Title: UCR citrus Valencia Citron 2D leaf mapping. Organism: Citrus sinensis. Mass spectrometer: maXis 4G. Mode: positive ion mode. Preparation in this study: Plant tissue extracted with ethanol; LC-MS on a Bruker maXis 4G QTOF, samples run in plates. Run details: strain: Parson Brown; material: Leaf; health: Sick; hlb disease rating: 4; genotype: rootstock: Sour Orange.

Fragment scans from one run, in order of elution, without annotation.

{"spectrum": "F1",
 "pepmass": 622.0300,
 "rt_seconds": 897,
 "ions": [[622.0311,100.0],[571.3583,4.3],[568.7075,11.7],[568.2028,4.3],[559.3928,6.2],[558.0753,7.4],[529.3583,4.4],[500.0245,5.0],[457.9923,5.4],[393.9742,5.5],[352.9377,4.6],[351.9645,5.0],[349.9619,6.0],[334.9584,4.3],[311.9492,6.6],[290.9313,7.7],[289.9406,4.9],[270.0036,3.8],[266.9439,6.6],[247.9319,8.8],[245.9370,10.1],[243.9341,4.6],[225.9331,4.3],[212.9168,6.6],[211.9290,4.1],[207.9933,5.0],[103.0024,4.3],[99.0369,4.1]]}

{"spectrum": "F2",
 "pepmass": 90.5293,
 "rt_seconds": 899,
 "ions": [[88.9530,11.8],[88.0221,12.8],[87.0983,5.3],[87.0046,100.0],[86.0085,6.0],[79.0203,6.0],[78.0001,8.4]]}

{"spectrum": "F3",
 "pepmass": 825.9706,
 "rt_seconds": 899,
 "ions": [[825.9643,100.0],[772.2747,12.6],[769.5064,7.5],[751.9376,9.9],[745.5821,6.6],[740.5474,10.2],[739.0771,8.4],[723.1221,9.3],[705.2205,7.2],[693.9473,20.1],[687.5856,8.1],[529.3931,7.8],[474.9126,6.9],[469.9142,14.4],[469.8630,8.7],[467.9191,6.6],[449.9130,15.3],[437.9686,6.9],[356.9242,8.1],[337.8931,9.9],[329.9323,6.6],[321.9362,7.2],[301.8383,6.3],[287.9392,9.9],[282.8963,6.9],[263.8979,10.8],[251.9491,6.9],[95.0114,6.9]]}

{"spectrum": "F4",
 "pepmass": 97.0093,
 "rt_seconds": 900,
 "ions": [[97.0093,5.6],[95.0107,13.9],[90.9477,10.9],[88.9487,3.2],[87.0052,100.0],[86.0064,14.3],[82.9920,5.1],[78.0010,8.1]]}

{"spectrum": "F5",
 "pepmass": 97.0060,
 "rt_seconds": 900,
 "ions": [[95.0104,12.6],[94.0156,3.3],[92.9443,5.2],[90.9500,12.8],[88.0046,14.9],[87.0048,100.0],[86.0078,31.5],[85.9909,5.7],[82.9477,6.3],[81.9373,4.8],[78.9978,4.6],[77.9974,8.2]]}

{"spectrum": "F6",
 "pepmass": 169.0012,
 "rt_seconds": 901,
 "ions": [[165.0188,6.4],[162.0046,13.1],[161.9670,5.2],[158.9642,5.7],[157.9740,7.2],[156.9702,7.0],[150.0894,2.9],[148.9815,7.9],[148.0156,15.3],[145.9736,5.0],[143.9967,21.5],[143.9684,5.7],[140.9738,2.7],[140.9497,4.6],[135.9937,3.8],[131.9747,4.0],[130.0066,17.5],[126.9714,3.4],[125.9870,17.7],[120.9809,4.0],[113.9631,3.4],[102.9700,12.9],[90.9468,2.9],[84.9594,100.0],[78.9991,11.0]]}
